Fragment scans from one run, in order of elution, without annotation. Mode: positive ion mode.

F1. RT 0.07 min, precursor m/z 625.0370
40-100%: m/z 622.029
10-40%: m/z 540.005	623.031
0-10%: m/z 267.941	274.931	289.942	290.009	290.926	329.959	331.953	351.961	373.965	393.970	413.976	415.975	455.987	475.992	477.988	478.990	541.009	558.015	559.014

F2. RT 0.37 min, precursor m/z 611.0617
40-100%: m/z 268.946
10-40%: m/z 88.044	112.059	134.957	164.067	178.954	186.932	232.048	233.052	245.051	250.946	258.066	269.948	270.946	275.053	284.049	288.087	301.014	306.906	332.070	381.077
0-10%: m/z 303.000

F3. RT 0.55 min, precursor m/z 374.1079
40-100%: m/z 136.076	165.055	182.081
10-40%: m/z 119.049	123.044	147.044
0-10%: m/z 91.054	95.049	103.058	120.052	121.063	124.047	137.079	148.046	166.058	183.084

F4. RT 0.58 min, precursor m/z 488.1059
40-100%: m/z 136.074	165.055	182.081
10-40%: m/z 123.044	137.077	147.042	183.084
0-10%: m/z 97.028	112.050	113.056	119.048	125.052	128.068	129.132	133.057	147.116	164.982	166.055	178.063	228.143	243.099	410.167

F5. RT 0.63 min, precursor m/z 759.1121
40-100%: m/z 121.065	622.029
10-40%: m/z 138.091	623.033
0-10%: m/z 92.059	101.112	122.067	136.061	139.092	165.056	182.082	308.016	350.052	396.074	415.969	475.990	477.985	540.003	542.116	558.020	624.035	625.027

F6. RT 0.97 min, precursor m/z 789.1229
40-100%: m/z 151.075	622.027
10-40%: m/z 168.103	623.026
0-10%: m/z 91.053	91.067	95.051	119.048	152.079	169.108	307.041	318.124	348.096	477.995	478.988	540.004	558.015	620.832	621.935	622.198	624.031

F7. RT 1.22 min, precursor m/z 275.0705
40-100%: m/z 112.051
10-40%: m/z 95.024	97.029
0-10%: m/z 79.058	84.046	84.081	88.059	94.038	95.048	97.075	98.033	104.061	112.107	113.051	118.088	125.068	129.099	136.047	136.071	153.096	175.125	191.111

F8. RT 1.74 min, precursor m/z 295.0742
40-100%: m/z 112.050	152.056
10-40%: m/z 97.027	135.030
0-10%: m/z 94.038	95.023	96.035	98.988	110.034	113.051	114.054	118.090	121.034	129.099	136.030	153.046	153.055	163.062	166.076	187.103	238.953	241.749

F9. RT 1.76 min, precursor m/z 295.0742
40-100%: m/z 112.050	152.057
10-40%: m/z 97.027	135.030	153.039
0-10%: m/z 71.099	95.062	98.033	100.024	110.033	110.071	113.051	126.122	133.057	147.040	153.069	156.075	160.926	166.072	177.178	206.107	214.121

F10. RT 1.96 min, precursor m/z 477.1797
40-100%: m/z 258.071	276.071
10-40%: m/z 129.069	132.101	135.034	136.062	140.102	152.052	152.148	170.062	171.109	181.060	190.068	200.059	202.109	259.082	260.075	294.096	363.995	396.200
0-10%: m/z 84.086	130.052

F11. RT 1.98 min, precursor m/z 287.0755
40-100%: m/z 112.051	136.061
10-40%: m/z 95.025	119.036	137.063
0-10%: m/z 94.039	96.031	97.030	98.033	113.052	114.052	120.040	126.053	129.100	130.083	141.047	142.037	150.972	160.025	178.072	250.098	268.103

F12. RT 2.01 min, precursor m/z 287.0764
40-100%: m/z 112.050	136.061
10-40%: m/z 95.023	113.053	119.032
0-10%: m/z 84.057	94.036	97.027	98.057	110.073	111.934	129.102	130.083	137.066	146.938	148.068	167.047	170.990	178.071	185.128	220.900	250.099

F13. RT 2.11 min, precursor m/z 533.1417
40-100%: m/z 163.038	179.048
10-40%: m/z 116.016	117.031	144.011	162.021	164.045
0-10%: m/z 115.086	137.061	147.075	148.060	155.039	155.081	180.046	181.041	223.119	308.095	369.001	400.273	417.130	476.142	529.002

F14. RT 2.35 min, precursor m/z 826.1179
40-100%: m/z 622.029
10-40%: m/z 188.071	205.097	623.031
0-10%: m/z 146.061	189.074	206.099	227.078	540.006	624.035

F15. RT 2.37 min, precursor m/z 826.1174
40-100%: m/z 188.071	622.028
10-40%: m/z 205.097	623.031
0-10%: m/z 146.059	189.073	206.101	227.079	540.008	624.033

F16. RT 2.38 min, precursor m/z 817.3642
40-100%: m/z 188.071	205.097
10-40%: m/z 206.100
0-10%: m/z 146.060	189.075	190.074	205.145	207.103	409.185	410.187

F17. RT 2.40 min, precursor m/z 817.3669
40-100%: m/z 188.071	205.097
10-40%: m/z 206.101
0-10%: m/z 132.078	146.061	147.062	159.094	189.074	207.104	409.189	410.186

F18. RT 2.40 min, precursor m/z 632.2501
40-100%: m/z 188.070	205.097	261.054	447.133
10-40%: m/z 146.060	159.095	189.075	206.101	243.045	262.055	270.099	279.062	284.072	342.720	404.111	404.149	430.108	432.353	448.139	449.143
0-10%: m/z 229.042	248.038

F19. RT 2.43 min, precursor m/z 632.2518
40-100%: m/z 146.056	188.071	261.052	447.131
10-40%: m/z 136.062	144.089	147.068	160.100	189.071	189.093	205.098	206.097	230.048	243.044	279.067	316.053	388.193	402.116	412.021	430.105	448.131	449.120

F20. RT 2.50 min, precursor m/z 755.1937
40-100%: m/z 188.070
10-40%: m/z 189.075	205.097	227.065
0-10%: m/z 130.076	132.079	143.071	146.061	171.065	193.057	205.162	206.099	245.083	325.043	327.064	372.105	422.059	439.069	447.138	487.091	490.083	622.030

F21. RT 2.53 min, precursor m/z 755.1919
40-100%: m/z 188.071	205.097
10-40%: m/z 189.074
0-10%: m/z 97.028	118.073	131.070	132.083	143.080	144.080	146.060	147.062	190.080	206.099	207.099	227.069	245.074	309.041	327.049	439.072	440.079	485.093	622.025

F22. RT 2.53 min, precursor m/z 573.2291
40-100%: m/z 188.071
10-40%: m/z 129.107	144.082	146.064	189.073	205.096	249.058
0-10%: m/z 160.075	161.075	188.126	190.022	205.151	206.098	251.851	270.099	307.028	314.088	347.020	381.220	460.280	468.760	469.260

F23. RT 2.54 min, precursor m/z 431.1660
40-100%: m/z 188.070	227.080
10-40%: m/z 127.042	129.102	146.060	162.019	172.106	179.051	186.018	187.053	199.072	215.018	219.970	228.089	243.042	261.055	262.056	397.192
0-10%: m/z 189.067	192.042	229.034	283.191

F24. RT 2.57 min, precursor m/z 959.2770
40-100%: m/z 188.070	205.097
10-40%: m/z 189.072	206.100	227.068	439.067	551.101
0-10%: m/z 97.028	146.058	147.061	228.076	245.076	245.128	246.081	249.047	426.022	487.082	496.047	596.114	667.022	689.167	814.098

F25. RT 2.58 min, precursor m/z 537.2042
40-100%: m/z 188.071
10-40%: m/z 122.031	132.082	146.061	188.113	189.071	205.099	243.046	521.665
0-10%: m/z 143.090	144.079	159.093	163.026	170.051	189.003	192.031	206.089	206.111	234.043	261.056	358.034	403.102

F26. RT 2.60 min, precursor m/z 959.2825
40-100%: m/z 188.070	205.099
10-40%: m/z 189.075	190.080	205.136	206.101	227.076	228.084	326.068	421.066	644.017	668.172	693.144
0-10%: m/z 181.047	188.138	307.029	327.053	439.072	493.155	551.097	587.648	595.085

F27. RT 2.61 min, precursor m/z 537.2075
40-100%: m/z 188.071
10-40%: m/z 146.059	189.073	205.099
0-10%: m/z 116.068	118.065	144.081	145.088	147.062	159.092	170.059	188.982	190.077	205.139	206.099	243.036	261.057	262.062	278.005	318.192	358.987	447.054

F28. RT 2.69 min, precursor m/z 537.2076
40-100%: m/z 188.070
10-40%: m/z 146.060	205.096
0-10%: m/z 102.038	118.068	132.083	143.075	144.079	160.095	171.065	177.090	189.074	190.074	190.126	190.151	206.100	212.931	213.993	234.988	259.022	288.138	355.123

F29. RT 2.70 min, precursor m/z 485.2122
40-100%: m/z 188.071
10-40%: m/z 146.062	189.073
0-10%: m/z 117.079	118.068	130.066	132.085	143.079	144.043	147.067	171.066	190.072	198.995	199.107	205.096	220.071	295.187	304.059	306.042	325.117	356.137	388.118

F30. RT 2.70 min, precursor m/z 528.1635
40-100%: m/z 188.070
10-40%: m/z 146.059	189.078	205.099
0-10%: m/z 103.049	132.081	133.948	136.076	145.091	147.055	148.193	159.090	170.062	188.004	206.099	227.080	232.091	243.044	279.062	284.994	301.033	371.216

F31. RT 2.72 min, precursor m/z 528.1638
40-100%: m/z 188.072
10-40%: m/z 146.060	159.091	205.095
0-10%: m/z 105.032	130.067	144.075	147.067	156.040	159.050	170.057	189.077	195.023	206.115	243.041	262.073	266.987	278.073	312.796	323.109	338.076	358.971

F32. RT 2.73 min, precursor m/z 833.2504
40-100%: m/z 188.071	205.096
10-40%: m/z 189.075	206.101	227.073	300.041	303.061	416.156
0-10%: m/z 112.046	115.052	130.062	144.083	146.059	199.113	211.149	310.921	353.055	475.179	476.272	482.737	486.078	490.206

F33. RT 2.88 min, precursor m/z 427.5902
40-100%: m/z 112.051
10-40%: m/z 97.029	113.055
0-10%: m/z 95.026	96.025	111.092	152.052	157.065	165.055	178.010	181.061	208.071	233.155	235.110	255.025	288.042	288.080	291.022	309.041	313.208	336.199	420.077

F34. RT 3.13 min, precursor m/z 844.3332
40-100%: m/z 129.102	472.244	561.283	746.352
10-40%: m/z 191.120	212.086	221.084	258.147	289.194	330.144	401.197	402.214	418.227	508.250	586.275	621.303	657.316	724.202	728.346	747.366	748.343
0-10%: m/z 369.028

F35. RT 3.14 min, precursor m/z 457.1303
40-100%: m/z 457.130
10-40%: m/z 157.099	162.034	325.087	426.120
0-10%: m/z 110.070	128.047	136.041	147.075	199.048	205.980	215.053	240.104	241.128	245.064	260.198	283.061	294.689	299.993	318.088	336.954	381.088

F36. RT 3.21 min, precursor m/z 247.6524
40-100%: m/z 135.043	163.039
10-40%: m/z 103.054	117.035	120.080	145.029
0-10%: m/z 83.066	84.082	89.037	98.978	104.063	107.052	110.071	119.053	121.077	124.040	129.101	133.026	147.106	157.103	202.964	234.113

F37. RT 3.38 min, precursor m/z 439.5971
40-100%: m/z 112.051	136.061
10-40%: m/z 95.024	97.027	137.071
0-10%: m/z 94.042	98.031	110.074	113.049	119.038	128.009	189.986	195.005	213.011	226.082	285.053	296.692	300.158	307.059	334.248	347.758	348.065

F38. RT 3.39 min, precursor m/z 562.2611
40-100%: m/z 180.088
10-40%: m/z 181.089	251.139
0-10%: m/z 89.107	97.032	115.089	121.027	130.055	135.033	159.093	163.037	164.044	179.904	182.221	199.068	220.112	234.112	252.143	271.061	282.151	294.750	312.128

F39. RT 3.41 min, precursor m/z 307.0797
40-100%: m/z 136.061	152.056
10-40%: m/z 97.029	129.101	135.030	150.076	153.043
0-10%: m/z 83.077	92.055	105.069	109.052	110.036	110.069	119.044	123.057	124.043	136.035	137.061	154.060	214.068	214.170	264.126

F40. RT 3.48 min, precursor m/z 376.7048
40-100%: m/z 145.025	163.040
10-40%: m/z 84.042	89.038	107.049	110.073	111.078	117.035	129.102	130.052	135.044	159.080	164.040	165.044	215.051	218.995	223.164	249.027	269.181	270.115	273.025	343.858

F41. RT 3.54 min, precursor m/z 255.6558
40-100%: m/z 110.071
10-40%: m/z 95.063	124.988	129.101	156.077
0-10%: m/z 83.058	84.079	91.052	93.043	111.073	114.107	123.041	135.042	135.094	136.081	143.003	163.042	164.114	177.101	183.087	209.136	221.139

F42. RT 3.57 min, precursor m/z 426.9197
40-100%: m/z 110.071	129.102
10-40%: m/z 83.063	112.086	136.071	138.066	155.093	163.041	176.125	209.137	225.163	237.137	254.160	266.123	301.151	315.204	316.185	327.276	360.870	361.210	408.246	419.261

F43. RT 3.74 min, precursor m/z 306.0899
40-100%: m/z 136.061	163.039
10-40%: m/z 118.085	130.086	135.042	145.028	147.045
0-10%: m/z 84.081	97.047	107.049	112.049	112.087	117.034	119.035	129.105	137.046	137.062	137.112	147.114	159.115	180.086	205.119

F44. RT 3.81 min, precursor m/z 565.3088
40-100%: m/z 136.075	565.314
10-40%: m/z 110.071	129.101	137.076	144.080	145.082	175.118	187.147	188.069	229.062	230.068	233.089	249.160	250.116	251.124	265.153	271.174	278.112	391.194	471.243	539.975

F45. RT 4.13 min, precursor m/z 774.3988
40-100%: m/z 163.040	228.135	287.054	301.068	422.767	542.261
10-40%: m/z 129.101	186.089	239.105	247.146	254.147	271.061	277.148	288.063	299.171	315.132	414.250	423.265	590.324	655.338	716.429	774.396

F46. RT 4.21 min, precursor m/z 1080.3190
40-100%: m/z 163.039
10-40%: m/z 164.042	355.103	377.082
0-10%: m/z 271.061	356.104	372.209	372.714	374.077	376.028	478.953	489.917	490.254	550.791	551.124	551.624	552.818	586.100	670.014	747.146	748.144	749.140

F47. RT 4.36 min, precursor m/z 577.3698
40-100%: m/z 271.060
10-40%: m/z 219.149	272.063
0-10%: m/z 84.079	120.081	129.101	136.076	139.041	157.133	185.128	201.124	202.125	218.150	220.150	233.167	242.186	247.143	273.063	300.154	331.233	433.112	577.374

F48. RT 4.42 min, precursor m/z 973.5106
40-100%: m/z 973.513
10-40%: m/z 156.076	269.160	272.158	705.355
0-10%: m/z 110.072	340.197	363.163	453.244	455.186	471.252	503.262	505.246	574.289	606.324	616.311	631.320	634.311	667.409	687.344	774.413	800.421

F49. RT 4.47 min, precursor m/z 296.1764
40-100%: m/z 110.071	129.102	136.074	156.076
10-40%: m/z 91.057	104.063	112.087	119.049	120.077	146.057	147.045	148.046	152.074	157.130	175.119	181.091	195.076	197.169	202.084	255.145	269.161	291.000

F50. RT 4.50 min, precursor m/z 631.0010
40-100%: m/z 84.081	129.102	147.041	183.150	184.112	187.143	201.120	209.091	211.144	243.067	271.057	376.189	486.267	496.268	496.769	539.252	618.325	628.365	630.993
10-40%: m/z 136.076	184.146	450.222

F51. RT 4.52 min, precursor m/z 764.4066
40-100%: m/z 129.103	153.017	185.127	217.080	243.064	271.060	289.067
10-40%: m/z 86.094	136.078	147.046	157.135	175.122	201.119	215.069	244.072	290.072	316.216	330.162	408.220	466.266	572.291	622.024

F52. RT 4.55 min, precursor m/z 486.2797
40-100%: m/z 110.072	147.112	183.077	187.071	200.102	301.114
10-40%: m/z 120.079	129.101	130.087	136.077	147.043	159.075	166.049	183.115	200.139	201.109	209.102	222.114	226.081	244.092	260.199	468.244

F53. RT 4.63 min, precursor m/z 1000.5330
40-100%: m/z 1000.530
10-40%: m/z 535.284
0-10%: m/z 110.076	111.042	175.122	244.128	263.139	271.063	293.101	303.048	311.141	325.189	438.267	513.303	536.296	615.339	760.411	760.896	764.406	764.902	765.401	820.444

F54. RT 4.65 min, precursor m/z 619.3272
40-100%: m/z 446.736	477.987	540.006
10-40%: m/z 110.072	183.150	187.143	201.122	211.144	262.153	331.956	343.198	346.714	393.969	413.977	415.971	425.214	447.239	447.738	455.990	470.269	475.993	558.017

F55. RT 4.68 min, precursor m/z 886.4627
40-100%: m/z 271.060
10-40%: m/z 200.136	260.160	272.064	285.157	343.162	433.108	610.281	627.307	723.366	725.201	740.386	886.465
0-10%: m/z 129.104	147.074	229.117	293.109	431.222	439.217	513.274	726.205	741.396

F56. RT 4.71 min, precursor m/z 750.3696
40-100%: m/z 747.439	748.442
10-40%: m/z 169.134	187.072	187.144	197.129	215.139	265.154	272.160	287.170	296.197	318.111	401.202	461.275	483.293	582.360	750.366
0-10%: m/z 129.101	383.193	532.243	613.300	631.312

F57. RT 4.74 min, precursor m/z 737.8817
40-100%: m/z 230.114
10-40%: m/z 120.080	129.102	213.087	231.118	245.129	737.880
0-10%: m/z 133.060	171.115	199.107	217.134	268.131	271.058	286.139	346.176	457.273	544.234	566.782	609.328	664.839	684.408	728.876

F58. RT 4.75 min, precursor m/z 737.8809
40-100%: m/z 230.113	737.883
10-40%: m/z 129.102	213.085	217.133	231.116	245.129	271.061
0-10%: m/z 120.080	121.084	133.061	136.074	141.100	171.113	181.096	346.178	415.189	493.252	609.340	622.030	686.382	729.421

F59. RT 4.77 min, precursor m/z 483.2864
40-100%: m/z 169.134	197.128	226.155
10-40%: m/z 110.071	120.080	126.054	129.103	170.137	171.075	189.087	296.125	328.222	353.220
0-10%: m/z 102.054	132.105	136.074	157.096	173.129	198.128	227.158	231.172	329.223

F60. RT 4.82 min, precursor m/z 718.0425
40-100%: m/z 129.102	226.156	718.040
10-40%: m/z 84.080	136.076	169.135	175.119	197.130	216.137	227.100	227.157	237.120	271.061	284.159	325.222	391.233	392.231	412.255	498.267	634.402	675.006	716.360

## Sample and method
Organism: Solanum tuberosum
Mass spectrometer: maXis Impact
Sample: flesh color: Red; method: C18 reversed-phase, positive polarity, maXis Impact; treatment: Steamed; strain: All Red; material: potato tuber
Dataset: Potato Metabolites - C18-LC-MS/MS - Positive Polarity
